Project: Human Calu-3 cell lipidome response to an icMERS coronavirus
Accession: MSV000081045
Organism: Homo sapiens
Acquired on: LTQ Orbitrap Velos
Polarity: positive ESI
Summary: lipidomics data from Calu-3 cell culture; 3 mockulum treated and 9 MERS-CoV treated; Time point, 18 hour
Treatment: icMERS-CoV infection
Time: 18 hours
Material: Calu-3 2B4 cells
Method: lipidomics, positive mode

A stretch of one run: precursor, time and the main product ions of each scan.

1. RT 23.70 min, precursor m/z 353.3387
109.1010;100
123.1167;84
151.1481;79
111.1166;55
137.1324;54
353.3366;53
191.1794;52
97.1009;48
95.0852;39
149.1325;33
165.1637;26
193.1951;24
127.1116;22
125.1324;21
177.1637;15
179.1793;15
233.2264;13
317.3201;12
163.1481;11
135.1167;10
275.2730;10
207.2108;9
205.1951;8
121.1011;7
247.2417;7
167.1429;7
219.2105;7
139.1481;5
335.3298;5
153.1638;4
221.2266;4
107.0854;4
125.0960;4
141.1274;4
293.2839;3
209.1902;3

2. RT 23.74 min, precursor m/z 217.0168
157.0694;100
199.1432;81
173.0502;62
175.1655;49
155.1276;43
133.1479;21
147.1265;19
176.0325;13
161.1332;10
111.1192;10
189.1667;9
200.1986;9
129.1029;8
158.0663;6
119.1108;4
159.1286;4
135.0283;4
121.1488;3
198.1065;3
105.1129;3
138.9525;3
163.1164;2
170.0222;2

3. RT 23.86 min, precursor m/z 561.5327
306.3008;100
543.4794;49
544.5125;22
289.2675;16
503.5215;15
501.4520;13
271.2213;13
434.0541;10
403.3257;6
294.2798;6
502.6591;6
473.4664;6
205.0703;5
515.5375;5
499.5063;5
545.4879;5
517.5351;4
525.4765;4
433.1315;4
518.5722;3
461.4442;3
334.2765;3
500.4950;3
504.5036;3
443.3780;3
505.5177;3
333.2985;3
465.4023;3
489.5460;3
428.0253;3
529.4316;3
459.4165;3
153.1063;2
488.5137;2
305.2445;2
222.1030;2

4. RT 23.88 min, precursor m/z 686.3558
669.5145;100
431.2856;6
459.3692;5
184.0308;3
343.2730;2
496.4477;2
651.6182;2
625.5873;2
430.1588;2

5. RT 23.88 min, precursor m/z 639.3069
583.2469;100
639.3101;37
582.2446;21
527.1844;17
526.1821;8
394.0882;3
395.0907;3
393.0851;2

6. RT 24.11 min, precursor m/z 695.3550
677.1265;100
635.5538;95
677.7733;75
636.6484;65
596.4867;55
678.5723;55
637.5138;45
634.6810;41
652.4559;35
638.3203;34
433.3497;31
609.6227;26
451.9467;25
663.5795;23
353.3326;23
571.4524;21
563.3984;18
439.1750;18
579.4649;18
619.3553;18
610.3455;17
184.0309;17
552.3472;17
587.5236;15
578.5232;15
607.5933;15
640.4053;14
449.3858;14
311.1807;14
481.3657;14
639.5355;14
361.8490;14
651.3156;13
595.4639;13
290.1003;13
468.1954;13

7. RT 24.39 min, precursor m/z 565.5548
283.2557;100
282.2626;54
284.2472;54
266.2112;4
547.4744;3
248.2202;3
505.4220;2

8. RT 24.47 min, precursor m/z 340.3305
312.3806;100
322.3152;48
298.3023;32
280.3184;23
186.1785;9
266.2284;8
323.2831;7
284.3315;6
242.1578;6
199.9380;5
228.2355;5
256.2270;4
324.8755;4
279.2367;4
313.2278;3
297.3589;3
282.2397;3
283.3515;3
252.2978;2
281.2370;2
137.1637;2
172.1943;2
214.1101;2
270.2451;2
261.0878;2

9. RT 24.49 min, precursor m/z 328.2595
310.3451;100
282.3190;18
267.3148;10
311.2177;10
309.3236;7
268.3140;5
299.6706;2

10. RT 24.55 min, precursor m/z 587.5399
306.2495;100
569.4302;91
282.1815;77
570.3781;54
529.5847;40
527.3530;39
289.2742;28
445.7649;24
489.3649;22
271.2214;21
370.1414;17
499.5219;15
551.1353;15
487.5896;13
455.4864;10
541.3855;10
441.7912;9
513.4146;9
210.2632;8
434.4043;8
288.3302;8
151.9661;8
482.2875;8
578.3197;7
559.2499;7
579.0585;7
530.6491;7
447.4090;7
429.0375;7
531.3921;7
543.6392;6
457.4575;6
375.2346;6
555.3492;6
552.1680;6
501.9999;6

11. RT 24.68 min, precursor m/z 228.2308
210.1257;100
211.1587;68
192.0806;31
193.1846;23
209.1418;8
191.1905;7
128.0692;6
102.0700;6
88.0550;4
157.1527;4
186.1756;3
136.0970;3
96.1192;3
143.1074;3
171.1730;3
126.1438;2
100.0657;2
168.0988;2

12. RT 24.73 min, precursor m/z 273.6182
255.2155;100
256.1888;94
245.2541;70
203.1798;56
189.1416;28
214.2408;27
257.1456;24
217.1631;23
215.2109;17
231.1877;14
190.1657;13
123.0304;11
155.1872;11
199.1635;11
163.0535;10
218.0460;10
177.0984;9
229.0508;9
133.0297;8
148.9450;8
116.9783;7
170.1135;7
134.9514;7
201.1764;7
213.1382;7
110.9626;6
239.1791;5
196.2325;5
159.0548;4
95.1278;4
151.0950;3
237.1799;3
186.0002;3
185.1168;2
101.0004;2
202.1046;2

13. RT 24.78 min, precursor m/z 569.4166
288.3291;100
551.4104;28
509.4991;14
481.4689;13
429.3945;7
495.4232;7
552.5629;6
283.2950;4
451.3406;4
484.4476;4
207.1638;3
533.4658;3
284.3250;3
541.6238;3
423.4893;3
510.4437;3
399.3679;3
537.5115;3
313.3188;3
496.8275;3
295.3026;2
523.5501;2
534.6271;2
511.4152;2
325.1124;2
323.2375;2
311.3288;2
437.3768;2
433.4010;2
455.4402;2
439.4787;2
515.9190;2

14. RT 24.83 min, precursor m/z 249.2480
164.1261;100
150.0905;98
136.1002;93
178.1853;68
135.0529;67
149.1157;56
165.1319;56
151.0631;53
192.2216;52
137.1006;44
179.1293;39
163.1108;37
122.1347;33
120.9840;32
152.0491;27
166.1204;26
193.1384;24
138.0632;24
124.1355;19
81.1046;18
96.0873;17
123.1225;17
167.1331;17
95.0354;17
109.1435;15
108.1332;15
177.1542;14
110.1158;13
207.1413;11
220.2052;6
139.1208;5
205.2081;4
94.1189;4
112.0907;4
92.9905;4
111.0702;4

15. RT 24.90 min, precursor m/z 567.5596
549.4315;100
284.3325;97
507.4697;88
285.2607;69
283.2961;61
495.4709;51
509.4464;25
286.3081;23
435.4227;19
531.4604;19
493.5020;18
426.8613;16
523.2928;14
535.5184;12
325.2635;12
337.3546;11
426.0263;11
477.7132;11
467.4622;10
451.3961;10
539.7070;10
558.6241;9
267.1743;9
268.1815;9
429.4161;9
550.4377;9
505.4518;9
423.3642;9
389.3774;8
521.5112;8
508.3565;8
453.8524;8
361.2851;7
506.5920;7
395.2923;7
524.0308;7

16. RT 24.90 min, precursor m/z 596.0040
348.2047;100
314.2346;69
282.2789;38
263.2366;31
346.1832;30
280.2632;23
314.7354;18
346.2179;18
313.7372;17
347.2141;16
245.2262;14
349.2074;12
344.1935;11
265.2527;10
283.2823;9
364.1999;8
345.1953;7
313.2351;7
264.2401;6
250.0955;6
236.0795;6
247.2422;5
258.1708;5
265.1794;5
281.2665;5
184.1692;5
170.1543;4
109.1008;4
163.1481;4
95.0853;4
149.1325;4
142.1222;4
156.1378;4
198.1856;4
123.1168;4
128.1067;3

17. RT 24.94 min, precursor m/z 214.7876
197.1548;100
179.2126;30
196.2477;17
155.1479;14
198.1409;7
157.0719;6
187.2405;4
154.1307;4
113.8596;3
115.0550;3
158.1918;3
121.1307;3
72.0864;3
173.1052;3
133.1381;3
127.0366;2
141.0216;2
123.1559;2
172.1212;2
99.0612;2
130.0988;2

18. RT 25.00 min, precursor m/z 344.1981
326.3073;100
218.1709;99
217.1099;76
280.2514;72
245.1863;35
327.3113;35
263.3231;33
286.0760;21
301.2948;18
241.1848;18
246.1685;17
189.1251;15
286.9820;12
149.0842;11
284.2359;11
260.1121;10
285.1801;10
288.2376;10
315.1851;9
106.0320;9
278.2393;9
342.2558;9
255.2426;8
190.1014;8
231.2899;6
299.2635;6
256.2555;6
302.2985;6
336.0725;6
276.2757;6
258.1705;6
273.1444;5
85.0887;5
248.2288;5
335.1004;5
244.0911;5

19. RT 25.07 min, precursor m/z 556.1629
538.4573;100
539.4451;50
537.4344;24
312.9522;23
495.4647;20
423.3393;13
496.3885;12
521.5188;9
415.0435;7
437.4360;7
500.9689;6
499.4290;6
311.1849;6
371.2863;5
471.4105;5
302.2638;5
415.7395;4
481.3760;4
513.3701;4
373.1700;4
520.3318;4
327.1953;4
385.3588;4
367.4149;3
277.2015;3
467.4263;3
547.3132;3
433.4883;3
268.1778;3
478.2901;2
424.4223;2
525.4614;2
482.2684;2
519.2679;2
336.2245;2
328.2583;2

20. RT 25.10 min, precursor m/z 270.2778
270.2752;100
88.0809;32
101.9862;29
116.0585;19
200.1672;15
214.2561;13
186.1843;11
172.1602;10
252.2633;8
253.3151;8
97.0138;6
251.3093;6
99.9933;5
158.0918;4
149.1229;4
163.0921;3
130.1161;3
82.9669;3
233.1394;3
137.1718;3
184.0854;3
205.2175;2
170.1655;2
234.2698;2
128.1606;2
240.2171;2
185.1166;2
107.0575;2
242.2947;2
114.0397;2
254.2626;2
109.0248;1
153.0851;1
223.1804;1
188.1845;1
197.1634;1

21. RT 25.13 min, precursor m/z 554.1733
537.4761;100
283.2690;20
284.2650;15
271.3391;13
536.4644;12
282.2333;11
270.2481;6
535.4220;6
498.4894;5
371.0999;4
285.2844;4
493.4913;3
519.3611;3
518.4211;2
265.1914;2
273.2250;2
327.2924;2
303.2554;2

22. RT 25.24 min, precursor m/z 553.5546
283.2578;100
284.2541;58
271.2643;56
282.2552;50
270.2773;33
272.2783;30
535.4036;4
266.2606;4
248.2220;3
493.4786;2
265.2495;2

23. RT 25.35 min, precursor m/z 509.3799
509.3792;100
104.1067;84
184.0730;60
240.0993;37
181.0258;35
124.9996;25
166.0625;8
437.3229;7
105.1099;5
241.1030;4
185.0764;3

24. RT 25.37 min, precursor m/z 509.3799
240.0628;100
491.4331;94
180.9630;52
449.2957;49
437.3476;49
282.3188;30
104.0331;27
451.3018;22
184.0555;21
490.4145;17
241.1339;16
438.4769;12
492.4553;12
453.3158;12
473.4494;11
450.4261;10
124.9722;9
228.1910;9
435.4606;8
446.3605;8
421.3831;7

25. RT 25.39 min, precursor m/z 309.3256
291.2274;100
273.3185;15
249.1883;12
123.1204;12
165.1460;12
292.2554;12
95.0970;11
207.2288;10
109.1160;10
151.1519;10
97.0583;10
251.2319;9
137.0820;8
179.1313;8
111.0229;7
193.2278;7
231.1316;7
253.2537;7
221.2024;7
265.2215;7
225.1813;7
125.0543;7
239.1150;6
205.1415;6
81.0622;6
211.2040;5
235.2274;5
197.1990;5
267.2790;5
250.1772;5
169.1167;5
156.1926;5
195.1928;5
183.1525;4
83.1137;4
233.1620;4

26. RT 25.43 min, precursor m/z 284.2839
266.2415;100
248.2310;59
267.2203;16
249.2227;8
265.3256;5
227.2214;3
247.2543;3
178.1360;3
213.1997;3
150.0753;3
164.0895;3
199.1538;2
171.1142;2
192.1516;2
142.0514;2
157.1539;2
185.1410;2

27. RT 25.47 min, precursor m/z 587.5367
531.2635;100
221.2706;8
523.3773;8
339.3970;8
505.0082;7
129.1013;7
267.1233;7
128.0940;7
94.1264;7
229.1578;7
238.9976;7
265.8138;7
507.0653;7
341.2556;7
570.5747;6
278.2534;6
348.0509;6

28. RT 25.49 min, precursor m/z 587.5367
531.3301;100
569.5219;44
532.4389;34
570.5657;23
306.3335;15
529.3669;11
452.6793;9
499.4267;9
551.3684;8
370.3060;7
527.4993;7
451.7748;7
530.5107;6
513.4949;6
528.1599;5
503.2641;5
526.7318;5
541.5948;4
552.5336;4
369.2180;4
571.3929;4
447.4221;4
393.4157;3
429.3362;3
489.4485;3
339.3941;3
475.5215;3
440.0906;3
501.2144;3
359.3827;3
307.2322;3
405.4561;3
383.1145;3
502.3824;3
516.4084;3
544.6100;3

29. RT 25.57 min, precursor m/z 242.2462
224.1615;100
225.1069;71
206.1614;48
207.1406;27
88.0600;11
182.1407;10
223.2113;8
200.0341;8
102.0556;7
153.1443;6
183.0419;6
185.0653;6
116.1336;5
150.0969;4
197.1293;4
184.1912;4
168.1773;4
129.0932;4
156.1220;4
135.0968;3
140.0070;3
199.2292;3
128.0144;3
149.1611;3
171.2079;3
110.0898;3
126.0172;3
179.1455;3
239.2904;3
100.1295;2
111.9674;2
210.1678;2
213.9674;2
81.1143;2
124.1154;2

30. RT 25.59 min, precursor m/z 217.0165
199.0368;100
173.0482;79
154.9941;57
157.1113;57
161.0966;20
133.0644;20
175.0573;13
119.0498;12
198.1919;11
189.2224;11
147.0621;9
159.1275;8
128.9827;6
199.9644;6
95.0694;6
135.0740;5
176.1242;5
111.1097;5
115.1356;4
99.0612;4
141.1084;3
121.1431;3
194.1958;3
143.1146;2
136.0754;2
131.0992;2
148.1475;2
85.8983;2

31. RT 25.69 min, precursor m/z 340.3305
322.3194;100
309.2727;58
323.2692;17
266.2419;16
298.3119;14
280.2953;10
186.1446;7
227.0279;7
295.3528;6
267.1429;6
287.0078;4
210.2231;4
111.0965;4
97.0665;4
284.3389;4
194.1381;4
171.9992;4
192.2466;3
123.1349;3
200.1436;3
102.0839;3
310.1687;3
269.2983;3
265.3178;3
242.0922;3
152.1559;3
96.1196;3
291.3057;2
270.1919;2
121.0937;2
151.1416;2
338.3008;2
149.1144;2
150.1264;2
228.1137;2

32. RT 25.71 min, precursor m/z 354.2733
326.3416;100
336.3884;72
102.9947;61
175.0346;36
337.2776;19
318.3151;10
312.3112;9
267.1011;9
296.3214;6
151.1474;6
192.1773;5
285.0654;5
294.3497;5
193.1682;4
319.3110;4
194.1263;3
270.2045;3
281.3071;3
282.3189;3
109.0664;3
166.0780;3
266.3040;3
154.1937;3
324.2862;3
322.3583;3
308.3566;3
292.2823;3
252.1553;2
238.1604;2
280.2487;2
165.0130;2
265.2914;2
338.2580;2
126.0496;2
137.1818;2
149.0571;2

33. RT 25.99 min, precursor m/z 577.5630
296.2224;100
559.5086;36
517.5016;20
308.3400;19
282.2204;17
560.4822;17
519.4875;12
360.2212;9
492.8771;8
541.4987;7
569.3751;7
522.3969;6
518.4841;6
561.5193;6
295.2459;6
247.1502;4
265.2536;4
503.5315;4
447.4076;4
441.4747;3
568.7480;3
445.4111;3
419.4589;3
461.3938;3
531.5984;3
489.4766;3
545.4454;3
405.2929;3
313.3439;3
465.5625;3
543.6837;3
558.6187;3
491.6601;3
433.3731;2
273.1534;2
240.9352;2

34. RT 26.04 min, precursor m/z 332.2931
332.2965;100
315.2676;57
121.1011;21
203.1788;13
135.1167;12
205.1945;11
191.1790;10
149.1321;9
177.1638;9
297.2563;8
217.1960;8
133.1009;8
95.0851;7
119.0849;7
147.1170;7
105.0696;6
240.2681;6
107.0848;5
231.2115;5
163.1481;5
248.1993;4
91.0540;4
109.1013;4
189.1638;3
93.0697;3
175.1489;3
262.2157;3
245.1892;3
219.2129;3
276.2327;3
273.2582;3
174.1234;3
206.9791;3
302.9359;3
131.0854;2
158.0403;2

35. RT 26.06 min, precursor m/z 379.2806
379.2831;100
123.1168;3
361.3121;2
109.1003;2
323.2136;2
137.1313;1
319.1550;1
95.0857;1
139.8680;1
171.1477;1
149.0592;1
319.2883;1
271.9046;1
368.4459;1
219.8519;1
185.0316;1
234.2107;1

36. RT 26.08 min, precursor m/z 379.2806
361.3013;100
323.2311;20
320.2267;15
319.2807;9
321.2475;8
333.3522;7
343.2391;6
291.1941;5
123.1246;4
277.0945;4
217.1163;4
267.2148;4
351.3784;4
313.2356;4
303.2710;4
249.1925;4
362.4023;4
233.2176;4
337.3419;3
153.0518;3
305.3672;3
207.1378;3
235.2591;3
257.3153;3
111.0892;3
221.1063;3
263.1813;3
335.2981;3
223.1363;3
109.0522;3
293.3316;3
261.1948;3
370.9186;3
251.2211;3
191.0502;3
205.1440;3

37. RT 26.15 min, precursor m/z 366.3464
348.2996;100
324.3549;41
282.2109;39
349.2597;33
268.3125;22
310.2970;22
240.1953;19
226.2502;18
296.2189;17
308.2710;16
212.2102;14
123.0018;12
198.1563;11
184.2222;10
330.3147;10
156.1423;9
123.9779;9
338.4116;9
306.1964;8
331.3654;7
307.2547;7
322.3982;5
334.3209;5
320.3896;5
109.0660;4
165.0868;4
233.1880;4
309.1228;4
311.2770;4
95.0632;4
170.0942;4
152.1285;4
151.0489;3
109.9893;3
321.2262;3
205.2172;3

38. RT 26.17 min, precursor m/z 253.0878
235.1745;100
195.0309;48
211.0079;31
193.0216;29
236.1721;26
59.0745;25
196.1360;19
217.2297;17
218.2027;9
178.2254;8
123.1408;7
137.1311;7
207.2447;7
177.0973;6
97.0744;4
165.0990;4
169.0828;4
111.1228;4
141.0489;3
151.1672;3
153.1291;3
179.2315;3
197.1212;3
143.0453;3
156.1985;3
234.2672;3
139.0253;2
138.1470;2
81.0741;2

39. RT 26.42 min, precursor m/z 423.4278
140.0592;100
405.4177;45
406.4408;8
387.4784;5
377.3835;2
363.3902;2
151.1214;2

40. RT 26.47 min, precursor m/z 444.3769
311.2302;100
427.3007;93
426.3373;83
176.9247;60
384.3487;38
325.3609;20
365.2813;14
386.3159;13
358.9766;12
429.2149;11
388.3167;9
409.3230;9
304.3698;9
253.2249;8
385.2187;7
400.4913;7
387.4215;7
360.4147;6
401.2243;6
346.3223;5
367.2025;5
381.2245;5
178.9738;5
366.0188;5
417.1705;5
356.2833;5
428.3678;5
150.0392;5
403.2683;5
326.2231;4
317.2411;4
399.6724;4
328.1910;4
195.0971;4
257.1869;4
295.1697;4
